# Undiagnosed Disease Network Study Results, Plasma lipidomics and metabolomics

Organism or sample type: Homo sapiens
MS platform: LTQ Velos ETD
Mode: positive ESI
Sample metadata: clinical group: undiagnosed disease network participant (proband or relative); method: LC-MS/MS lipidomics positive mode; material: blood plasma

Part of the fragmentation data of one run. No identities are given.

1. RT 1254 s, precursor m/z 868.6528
502.4482 5
808.6673 12
809.7944 18
810.7651 100

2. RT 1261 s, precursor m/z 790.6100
124.9999 5
184.0736 100
185.0772 42
186.0779 40
187.0814 8

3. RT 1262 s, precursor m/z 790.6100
184.0282 100
185.0643 46
186.0692 39
187.0232 8

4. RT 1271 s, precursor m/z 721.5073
184.0735 100
185.0774 13
186.0776 7
280.2997 11

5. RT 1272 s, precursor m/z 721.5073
184.1024 78
185.0538 11
186.1790 6
439.3359 4
479.3981 4
578.8006 4
580.6616 21
591.4832 5
597.5182 32
661.0712 6
663.4193 8
703.4180 12
704.5786 7
721.5114 100

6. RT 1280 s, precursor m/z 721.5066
184.0736 100
185.0772 27
186.0778 16

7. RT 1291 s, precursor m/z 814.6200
184.0711 100
185.0498 18

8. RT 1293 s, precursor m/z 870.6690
811.6772 13
812.6864 100

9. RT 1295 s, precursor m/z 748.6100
184.0416 100
185.0371 24
186.0305 7

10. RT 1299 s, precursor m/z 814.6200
184.0648 100
185.0248 20
771.4468 10

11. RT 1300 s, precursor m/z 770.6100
184.0780 67
629.6454 45
709.6606 10
710.6426 100
711.6208 44

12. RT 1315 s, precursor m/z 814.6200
184.0329 100
185.0354 18
814.6172 12

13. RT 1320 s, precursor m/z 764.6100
184.0722 100
185.0278 20
186.0455 5

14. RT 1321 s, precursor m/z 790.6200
184.0848 100
185.0424 17
747.5198 8

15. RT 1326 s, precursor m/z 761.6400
184.0678 100
185.0812 26
186.0828 13
743.7547 19

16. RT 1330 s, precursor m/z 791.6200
184.0735 100
185.0771 29
186.0778 18

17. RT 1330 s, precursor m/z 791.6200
184.0869 100
185.0839 28
186.0710 13
762.1809 5

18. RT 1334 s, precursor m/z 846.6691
787.6406 34
788.7127 100
816.7210 7
837.4127 5

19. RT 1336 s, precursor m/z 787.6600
184.0305 100
185.0396 24
186.1405 10
769.7549 28

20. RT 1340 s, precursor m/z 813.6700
184.0403 100
185.0721 24
186.1088 5
794.8652 12
795.7268 16

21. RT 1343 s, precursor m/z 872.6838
184.1536 10
690.6408 5
790.6780 6
807.7925 6
812.6770 9
813.6476 50
814.7900 100
833.8110 11
834.7287 9
842.0358 18
842.6544 24
843.2806 10
854.8461 11
855.6725 25

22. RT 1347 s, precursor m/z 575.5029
135.1490 7
149.1385 9
163.1275 10
175.2094 7
177.1464 6
239.2264 20
245.2267 26
263.2144 51
301.2467 8
313.2682 80
319.2517 100
339.3088 14
501.4744 15
557.5008 7

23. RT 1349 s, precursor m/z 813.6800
184.0858 100
185.0595 22
186.1131 6
753.6558 5
794.7594 11
795.7559 15

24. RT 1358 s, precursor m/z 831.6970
184.0405 100
802.2776 4
813.7407 13

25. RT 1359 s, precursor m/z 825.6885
184.0464 100
765.6367 14
766.6207 22
795.5221 7
796.3496 11
807.7073 18

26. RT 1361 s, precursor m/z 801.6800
184.0611 100
185.0446 19
186.0735 5
782.7325 10
783.7316 13

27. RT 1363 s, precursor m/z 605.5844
299.2302 56
346.3283 44
570.5698 57
587.6755 8
588.5422 100

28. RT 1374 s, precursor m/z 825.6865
184.0406 100
764.9579 5
765.7079 19
766.6884 47
796.4557 12
807.7879 22

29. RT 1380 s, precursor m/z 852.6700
184.0412 100
185.0411 21
186.0461 6
792.6351 22
793.6793 45

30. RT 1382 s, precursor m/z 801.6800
184.0465 100
185.0463 16
782.7878 8
783.7631 11

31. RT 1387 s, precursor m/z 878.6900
183.9946 100
185.0070 20

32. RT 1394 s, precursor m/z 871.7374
523.1677 6
573.3752 8
633.5165 8
687.6638 7
688.5710 100
689.5016 16
808.9593 7
811.9338 15
812.6675 74
813.6746 61
826.0132 6
835.7917 8
853.6223 18
871.7376 89

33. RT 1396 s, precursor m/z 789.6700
184.0847 100
185.0518 17
770.7281 16
771.7374 8

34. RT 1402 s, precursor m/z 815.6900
184.0862 100
185.1557 25
186.1537 9
797.8389 32

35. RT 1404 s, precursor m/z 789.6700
184.0429 100
185.0642 20
186.0909 6
770.7070 9
771.7548 16

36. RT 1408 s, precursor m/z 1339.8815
632.5616 16
650.7057 15
835.6774 37
837.7187 18
852.6161 13
937.1781 18
957.0323 13
974.7765 37
1119.0641 25
1177.7804 49
1208.9766 12
1280.1945 14
1321.0352 14
1321.9680 100

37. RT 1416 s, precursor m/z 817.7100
184.0437 100
185.0162 24
186.0142 8
799.7112 13

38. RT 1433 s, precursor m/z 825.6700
146.9821 9
640.6008 10
641.6049 33
642.6078 93
765.5974 22
766.5992 100
825.6768 19

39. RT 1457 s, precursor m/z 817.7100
184.0507 100
185.0638 27
186.0622 9
799.7164 28

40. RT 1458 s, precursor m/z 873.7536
562.5069 14
635.6501 60
690.4383 100
705.8124 15
814.0078 20
814.7343 27
815.7394 22
837.8061 65
838.9719 31
843.8730 12
844.8433 14
854.9658 20
855.9608 76
856.8426 30

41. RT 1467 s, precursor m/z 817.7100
184.0231 100
185.0102 29
186.0181 9
799.7300 28

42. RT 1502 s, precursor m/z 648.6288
264.3210 5
384.4132 4
618.6592 18
630.6803 91
648.6359 100

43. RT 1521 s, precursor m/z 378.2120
97.0879 13
99.1204 22
101.1120 12
113.1213 14
115.1284 14
123.0483 18
141.1311 11
157.1055 17
248.2303 22
318.2322 29
319.2393 11
343.2404 16
360.1781 100
361.1770 69

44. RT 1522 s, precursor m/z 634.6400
252.2693 10
253.2727 13
264.2692 77
265.2724 100
266.2750 26
282.2798 19
283.2832 24
284.2852 7
368.3897 7
616.6379 15
634.6430 6

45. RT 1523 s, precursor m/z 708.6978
411.2807 10
435.3587 9
549.5320 9
578.3454 10
587.5460 9
621.5502 8
632.6074 43
648.4095 19
650.5851 100
662.5028 11
663.4641 61
673.7191 13
690.5626 85
691.5667 30

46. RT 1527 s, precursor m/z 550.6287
237.2032 100
532.5271 71

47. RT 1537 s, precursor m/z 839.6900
517.5327 18
518.5007 26
519.5477 14
520.5541 22
566.5754 16
572.6445 12
574.6085 11
762.7261 12
779.7102 14
780.8397 30
792.6387 33
804.7415 11
821.7301 20
822.8119 100

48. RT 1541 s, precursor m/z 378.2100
95.0848 33
97.0644 100
99.0437 95
101.0594 38
113.0595 41
115.0752 61
119.9457 30
123.0808 53
137.0967 29
141.0916 46
170.0276 31
317.1486 33
330.2004 30
360.2874 47

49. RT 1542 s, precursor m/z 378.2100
97.1083 22
99.1299 18
101.1100 11
109.1393 12
115.1508 17
123.1346 18
141.1500 14
157.1188 16
248.2401 18
318.2358 26
319.3966 19
343.2018 14
360.3124 100
361.2242 80

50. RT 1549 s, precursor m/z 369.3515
135.1225 56
147.1276 52
149.1521 42
161.1395 66
175.1718 40
189.1943 55
215.1717 39
229.1949 36
233.2338 65
243.2121 100
257.2519 65
259.2726 54
273.2357 43
287.2561 63

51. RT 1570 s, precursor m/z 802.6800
161.1326 50
162.1361 28
184.0739 23
395.3549 5
502.3958 27
503.4025 19
520.5130 7
527.4125 9
528.4136 27
529.4158 39
577.5174 11
578.5216 67
579.5268 100
601.5339 7

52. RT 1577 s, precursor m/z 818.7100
520.5126 11
521.4962 15
522.5140 14
523.4915 14
546.5042 10
547.5076 14
572.5673 8
573.5624 13
575.5430 10
600.5723 8
601.5520 13
783.7939 14
801.0414 11
801.7948 100

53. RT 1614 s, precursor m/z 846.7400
547.5481 8
548.5557 10
549.5774 14
550.5447 16
551.5646 16
572.5668 10
573.5757 17
574.5543 12
575.5686 14
600.5754 9
601.6069 12
811.8258 12
828.8888 6
829.8441 100

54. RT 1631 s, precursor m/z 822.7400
521.5314 18
522.5163 63
523.4950 57
547.5557 14
548.5316 48
549.5663 83
550.5346 87
551.5098 100
575.5638 9
576.5477 30
577.5294 45
578.5615 9
579.5439 13
805.7761 53

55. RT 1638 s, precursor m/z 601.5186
149.1216 1
163.1198 1
245.2357 2
247.2538 1
263.2084 5
265.2650 5
319.2461 11
321.3006 2
337.3142 2
339.2712 4
509.4932 1
527.5697 4
545.5175 4
601.5143 100

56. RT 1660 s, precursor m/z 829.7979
95.0850 5
109.1009 4
225.2214 8
272.2960 7
523.4730 46
570.5472 100

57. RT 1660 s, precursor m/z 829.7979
523.5940 40
570.0583 10
570.6724 100
812.9423 6

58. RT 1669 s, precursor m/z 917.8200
577.6373 27
578.7061 22
633.7416 25
635.4894 48
647.7066 69
661.6154 67
691.7556 30
787.7175 28
820.7856 24
857.8412 73
858.8738 25
871.8289 37
899.7567 100
900.7177 78

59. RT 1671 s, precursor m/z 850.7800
549.5699 7
550.5859 20
551.6534 41
552.6315 62
553.5977 65
575.6109 21
576.6219 84
577.5963 100
578.6272 17
579.6149 18
815.9357 4
833.8939 19

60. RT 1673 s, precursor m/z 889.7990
576.6707 6
589.6376 57
590.6184 100
591.6203 30
592.5936 55
601.6237 45
602.6152 82
603.6379 13
604.6911 28
618.7062 6
854.7973 12
871.8950 8
872.9062 84

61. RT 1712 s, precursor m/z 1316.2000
500.2058 20
689.7477 35
1017.4459 27
1027.9220 19
1046.0118 32
1185.0522 28
1198.0807 21
1256.1646 34
1263.3171 20
1268.9001 36
1273.1436 32
1278.8984 23
1298.0568 62
1299.0702 100

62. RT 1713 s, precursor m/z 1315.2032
764.7761 24
820.8286 27
823.8374 8
889.1048 13
1026.0463 5
1086.9321 15
1139.0135 24
1225.2842 18
1255.3557 12
1263.3190 13
1269.1333 15
1279.6635 15
1298.1356 6
1315.2117 100

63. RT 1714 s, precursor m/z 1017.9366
369.3570 100
493.5104 8
565.6008 9
647.6252 28
649.6356 60
729.7192 5
737.7237 4

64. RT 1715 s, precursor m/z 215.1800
105.0517 23
119.0661 54
121.1476 29
131.1257 9
133.1262 74
135.1323 17
145.1208 41
147.1077 18
159.1013 100
173.1829 47
187.2149 68

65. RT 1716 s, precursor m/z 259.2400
95.1121 16
109.1298 17
119.0732 18
133.0884 46
147.1249 85
149.1256 25
161.1562 30
163.1541 29
175.1542 44
177.1843 23
189.1942 48
203.1860 100
217.2273 17
231.2326 16

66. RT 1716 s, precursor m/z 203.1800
107.0778 48
109.1409 15
119.1149 12
121.1097 76
133.0730 27
135.1430 11
147.1082 100
161.1079 30
175.2024 36

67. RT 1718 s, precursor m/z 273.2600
95.1227 15
109.1312 21
121.1045 15
133.1184 20
135.1196 25
147.0891 57
149.1273 22
161.1235 59
163.1580 25
175.1833 28
189.1533 54
203.1796 49
217.2091 100
231.2633 15

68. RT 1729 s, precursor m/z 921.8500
550.5979 28
579.6622 40
592.8226 31
593.5889 28
605.6215 38
617.5696 38
621.7369 34
622.6530 33
633.7057 44
634.7867 26
639.6950 37
861.6675 53
903.8511 100
904.8661 80

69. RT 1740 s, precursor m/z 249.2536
118.0974 28
132.1307 100
231.1503 6

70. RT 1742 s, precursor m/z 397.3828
135.1420 56
147.1537 50
149.1695 46
161.1673 63
175.2034 44
189.1921 58
203.1906 63
243.2170 100
257.2236 84
261.2790 67
285.2690 44
287.2807 51
299.2791 42
315.3002 59

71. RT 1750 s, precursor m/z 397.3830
135.1150 12
147.1186 10
149.1895 10
161.1136 17
189.1283 14
203.1465 16
243.2149 24
257.2389 18
261.2953 13
285.2236 11
287.2564 11
299.2890 10
315.3256 14
397.3804 100

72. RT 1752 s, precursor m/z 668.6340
283.2790 21
311.3405 25
369.3430 100
436.0357 12
609.6292 4
650.6959 18
651.6752 5
668.6404 56

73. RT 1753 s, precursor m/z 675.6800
305.2680 32
306.2471 41
307.2437 16
369.4114 2
370.3085 2
658.3121 2
675.6829 100

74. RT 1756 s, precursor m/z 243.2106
81.1153 11
95.1334 13
107.1275 12
121.1139 25
133.0799 25
135.1225 61
147.0977 81
149.1049 24
159.1942 10
161.1447 100
173.1347 21
187.1921 58
201.1753 25
215.1748 23

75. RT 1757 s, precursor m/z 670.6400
283.3553 15
303.2448 23
311.3685 24
369.2495 37
370.3049 95
371.4012 66
574.6487 15
597.3622 17
611.3536 19
612.5203 35
634.4697 18
635.7136 21
652.6674 100
653.6443 44

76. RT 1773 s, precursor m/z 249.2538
118.1299 29
132.1185 100
231.1322 8

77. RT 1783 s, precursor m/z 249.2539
118.1033 30
132.1164 100
231.1725 8

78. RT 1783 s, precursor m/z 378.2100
91.9338 48
97.0643 62
99.0441 90
101.0598 76
123.0806 90
228.1324 48
236.1976 48
245.9264 46
318.2169 48
319.1737 46
319.2069 46
335.8300 89
348.4039 50
360.2336 100

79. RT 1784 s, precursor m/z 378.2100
97.1257 11
99.0956 19
111.1417 12
113.1011 12
115.0650 15
157.0823 13
248.2021 13
318.0234 45
319.0632 29
320.2275 15
334.2260 12
336.2172 12
360.2575 100
361.1434 52

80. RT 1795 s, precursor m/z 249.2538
118.1192 27
132.1242 100
231.2140 9

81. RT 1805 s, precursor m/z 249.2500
118.1168 27
132.1242 100
231.0868 9

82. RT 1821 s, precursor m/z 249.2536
118.1407 31
132.1584 100
231.1835 11

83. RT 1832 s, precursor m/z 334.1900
101.1400 21
109.0986 12
115.1090 16
123.1518 12
155.1609 9
157.1540 9
169.1620 17
215.2102 54
249.1617 10
274.1761 28
276.0863 18
292.1331 11
316.2290 100
317.2231 89

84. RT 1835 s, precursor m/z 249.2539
118.1411 30
132.1675 100
231.2008 10

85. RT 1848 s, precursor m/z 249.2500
118.1203 28
132.1098 100
231.1266 10

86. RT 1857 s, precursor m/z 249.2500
118.1051 28
132.1169 100
231.1531 9

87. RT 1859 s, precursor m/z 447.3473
85.1178 29
86.1067 9
99.0863 21
141.1133 84
142.1173 46
148.9726 7
288.2081 6
289.1786 57
290.1223 100
307.1511 15
308.1604 26
430.3161 20
431.1817 23
447.3506 82

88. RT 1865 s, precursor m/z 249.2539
118.0738 30
132.0976 100
231.1291 10

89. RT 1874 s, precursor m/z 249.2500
118.0919 30
132.1193 100
231.1334 9

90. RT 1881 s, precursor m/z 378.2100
97.0646 100
99.0440 76
101.0597 60
141.0910 55
149.1340 50
199.1310 50
205.0007 41
268.8920 42
277.7649 47
279.8841 51
317.1511 57
333.2289 46
360.2599 66
360.2924 64

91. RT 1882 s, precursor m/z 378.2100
97.1171 12
99.1028 16
101.1309 12
111.1400 9
115.0881 12
157.0459 9
248.2905 12
290.2165 9
318.1138 43
319.2131 15
343.1656 15
360.2191 100
361.2598 52
368.9295 10
